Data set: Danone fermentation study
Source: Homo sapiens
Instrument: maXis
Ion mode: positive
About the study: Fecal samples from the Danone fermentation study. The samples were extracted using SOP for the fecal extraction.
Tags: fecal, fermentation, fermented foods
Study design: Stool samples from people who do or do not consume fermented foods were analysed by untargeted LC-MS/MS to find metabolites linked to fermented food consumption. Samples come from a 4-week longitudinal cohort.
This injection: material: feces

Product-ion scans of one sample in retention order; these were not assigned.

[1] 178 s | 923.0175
185.9485 10
232.9257 6
245.9346 6
247.9296 21
250.9151 6
256.9642 7
319.9323 7
321.9320 22
339.9409 5
341.9387 6
361.9439 5
433.9420 9
453.9545 5
545.9615 10
565.9676 20
566.9683 7
677.9730 31
678.9728 9
789.9907 56
790.9842 8
807.9995 5
923.0137 100

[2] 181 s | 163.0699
93.0205 15
105.0350 100
132.0452 15
150.0611 13

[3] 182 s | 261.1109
105.0202 7
131.0018 8
149.0144 7
156.9955 6
177.0043 7
195.9474 5
219.0021 12
239.8927 10
248.1427 11
261.1121 100

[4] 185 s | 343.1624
105.0344 23
149.0599 5
163.0754 100
164.0792 15

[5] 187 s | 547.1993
233.0781 16
337.1032 100
338.1073 19

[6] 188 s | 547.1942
233.0782 24
337.1069 100
338.1086 16
526.5112 5

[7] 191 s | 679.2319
337.1063 40
338.1114 5
365.1363 100
366.1395 25
367.1407 7

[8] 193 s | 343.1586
105.0335 22
149.0604 7
163.0763 100
164.0762 11
179.0002 4

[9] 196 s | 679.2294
337.1047 54
338.1065 11
365.1357 100
366.1405 23

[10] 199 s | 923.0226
185.9463 5
228.9110 6
229.9212 11
237.9677 4
247.9331 20
248.9134 5
250.9115 5
321.9290 17
341.9279 5
433.9474 5
451.9494 5
453.9441 7
454.9367 5
543.9573 6
545.9584 6
565.9609 13
657.9663 5
677.9797 40
678.9802 6
789.9938 62
790.9943 6
923.0127 100

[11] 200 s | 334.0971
105.0328 11
149.0592 100
150.0621 15
215.0218 4
334.0940 5

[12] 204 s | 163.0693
98.0135 20
105.0351 100
116.9619 21
131.9743 16
133.9813 13
134.9245 13
139.0538 19
140.0582 24
151.0489 17

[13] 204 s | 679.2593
337.1059 54
338.1068 13
365.1348 100
366.1408 21

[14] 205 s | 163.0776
84.9584 5
95.0528 10
97.9904 5
98.9746 6
105.0325 44
116.9202 6
163.0759 100

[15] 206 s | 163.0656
84.9610 6
94.9564 12
105.0326 100
106.0354 10
131.0466 7
152.9998 13
153.0207 11
153.0732 12

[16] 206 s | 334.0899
105.0350 9
149.0598 100
150.0647 10

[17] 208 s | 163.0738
102.9672 15
105.0336 85
122.0172 5
137.0544 10
140.0581 7
145.0662 4
149.0642 16
163.0757 100

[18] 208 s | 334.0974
105.0314 10
149.0589 100
150.0628 22
334.0965 11

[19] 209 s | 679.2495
337.1038 68
338.1090 6
365.1356 100
366.1416 27

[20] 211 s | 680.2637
337.1025 71
338.1148 10
365.1373 100
366.1407 32
367.1486 6

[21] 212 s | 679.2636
337.1054 54
338.1052 13
365.1363 100
366.1408 29

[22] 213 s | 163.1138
105.0324 100
119.0001 9
121.0631 10
136.9238 14
137.0118 9

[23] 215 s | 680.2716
337.1050 51
338.1108 10
339.1022 5
365.1379 100
366.1407 16
367.1474 5

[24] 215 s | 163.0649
104.9471 13
105.0314 100
140.0286 15
145.0611 15

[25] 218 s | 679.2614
337.1042 51
338.1083 17
365.0815 5
365.1353 100
366.1373 22
367.1396 4

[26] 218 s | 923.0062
238.9534 7
247.9333 8
265.9420 6
291.9388 7
299.9280 5
321.9303 18
337.1009 6
339.9373 5
341.9312 5
433.9469 9
451.9591 6
453.9562 7
545.9673 8
565.9636 25
566.9799 8
655.9686 5
657.9738 8
677.9736 38
678.9734 5
789.9928 63
790.9953 10
923.0122 100

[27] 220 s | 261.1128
105.0319 96
136.9212 78
145.1408 100
171.1020 81
179.1382 70
189.0828 59
197.0127 81
233.9167 74
241.9135 70

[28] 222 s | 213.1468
97.9894 6
105.0335 34
106.0342 15
126.0659 10
143.9921 6
149.0586 30
149.9378 7
150.0622 24
154.9393 6
162.0069 9
172.9541 7
179.1369 5
188.9251 6
192.9690 8
195.1381 10
209.0146 7
213.1458 100

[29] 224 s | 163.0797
105.0325 69
107.0482 5
123.1191 9
132.9649 11
136.9392 14
139.0494 8
140.0571 7
145.9604 7
146.9797 10
149.0642 18
151.0651 9
163.0772 100

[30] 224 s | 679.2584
337.1048 71
338.1081 15
365.1351 100
366.1365 31
367.1569 4

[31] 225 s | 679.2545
337.1057 38
338.1098 9
365.1361 100
366.1400 16

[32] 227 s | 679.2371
337.1062 34
338.1101 11
365.0825 5
365.1347 100
366.1389 21

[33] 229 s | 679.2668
337.1050 49
338.1077 16
365.1373 100
366.1371 13

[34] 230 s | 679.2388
337.0681 5
337.1051 54
338.1097 8
339.1055 4
365.1368 100
366.1397 20

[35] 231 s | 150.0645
77.0379 15
88.0143 6
105.0330 100
130.9651 6
144.9617 8

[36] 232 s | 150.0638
77.0385 5
95.0455 8
96.0563 11
105.0332 100
150.0638 91

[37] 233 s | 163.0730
81.0691 6
91.0568 7
105.0338 93
140.9795 5
163.0751 100

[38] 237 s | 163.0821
91.0524 13
95.0467 15
105.0341 100
107.0484 41
116.0236 11
119.9709 10
127.9749 13
135.0816 24
137.0138 9
159.0112 12
159.0728 24
160.0730 10

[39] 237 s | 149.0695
105.0349 100
106.0364 9
145.8522 7

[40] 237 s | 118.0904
108.9591 100

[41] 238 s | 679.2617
337.1046 62
338.1119 16
365.1351 100
366.1381 22
367.1540 7
417.0883 6

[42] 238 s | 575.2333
117.0894 5
235.0860 6
261.1145 48
262.1153 8
301.0835 5
322.8962 5
323.0247 7
337.1031 100
338.1095 27
365.1386 45
366.1377 12
389.0922 5
391.0742 7
409.0165 6
415.0199 6
424.8680 8
491.9377 5
500.9072 6
512.0041 6
528.9289 5
530.9921 6
559.4258 8

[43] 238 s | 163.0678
105.0327 100
106.0374 6
107.0483 13
110.1079 9
136.0923 13
137.0605 12
138.8302 10
139.9851 17
143.0613 10
145.0168 6
148.0631 9
156.9212 16

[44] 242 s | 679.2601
337.1045 48
338.1043 7
339.1116 4
365.1356 100
366.1418 18

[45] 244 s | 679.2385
337.1054 43
338.1123 10
365.1363 100
366.1397 20

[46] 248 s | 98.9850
80.9742 6
87.0043 12
98.9837 100

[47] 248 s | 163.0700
93.0631 4
105.0338 49
106.0352 4
120.9842 5
129.0608 7
139.9880 5
156.0379 9
161.0771 4
163.0737 100

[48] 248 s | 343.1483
105.0335 25
163.0754 100
164.0785 19

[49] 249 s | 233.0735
105.0310 75
160.9948 17
171.9927 25
175.0099 26
178.9568 31
179.0063 55
197.0123 18
209.0690 100
215.0201 66
218.0715 25
222.1008 28
229.0536 17

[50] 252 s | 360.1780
105.0240 9
105.0366 13
159.0357 8
163.0747 100
164.0746 35
180.9841 8
215.0087 7
220.9851 9
228.0230 7
279.0547 7
282.0792 8
294.9758 10
310.1193 7
320.0569 9
323.6993 7
327.2328 5
329.1298 6
332.8741 15
334.7596 7
335.1618 7
341.1379 7
343.1600 10

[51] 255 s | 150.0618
77.0379 13
80.9958 10
103.9614 12
105.0337 100
106.0363 9
128.0235 8
146.0333 7
150.0613 47

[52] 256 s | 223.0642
93.9032 15
105.0340 48
106.0352 16
160.9933 12
161.0611 10
162.9710 9
163.0223 10
179.0012 8
181.1106 11
190.9997 13
192.9966 13
199.0570 16
200.9715 12
201.0000 8
207.0294 24
208.9912 12
209.9029 15
212.0802 12
212.9861 9
215.0258 38
223.0615 100

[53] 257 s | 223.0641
105.0327 52
118.9973 20
149.0211 19
149.0619 16
150.0214 19
154.9332 14
159.9648 13
160.0204 10
179.0015 12
191.0106 21
197.0095 31
199.9712 16
204.0568 14
207.0340 21
208.0514 18
209.0080 49
215.0573 11
223.0680 100

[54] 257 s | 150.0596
77.0403 9
89.9955 12
97.9954 10
105.0116 7
105.0336 100
105.1298 14
106.0373 16
145.0178 7
150.0607 49

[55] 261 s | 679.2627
337.1033 55
338.1050 5
365.1340 100
366.1426 25
367.1408 5

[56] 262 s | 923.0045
181.1100 5
212.9181 5
229.9273 7
247.9320 17
256.9635 6
319.9326 9
321.9308 18
339.9413 5
341.9421 7
451.9489 5
453.9492 13
545.9572 11
563.9651 6
565.9640 17
657.9651 6
677.9813 39
678.9777 6
789.9266 12
789.9943 52
790.9988 8
807.9948 5
923.0135 100

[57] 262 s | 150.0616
77.0372 8
105.0333 100
106.0350 6
108.0696 13
142.0553 5
150.0604 38

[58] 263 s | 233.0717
98.9726 25
105.0333 100
197.0133 42
199.1101 23
202.1780 54
209.0478 25
209.9564 23
211.9371 23
215.0233 20
218.0327 23

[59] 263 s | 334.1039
105.0329 8
149.0606 100
150.0627 18
151.0956 4

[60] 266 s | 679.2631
149.0611 5
337.1029 52
338.1067 10
365.1351 100
366.1394 33
449.9830 4
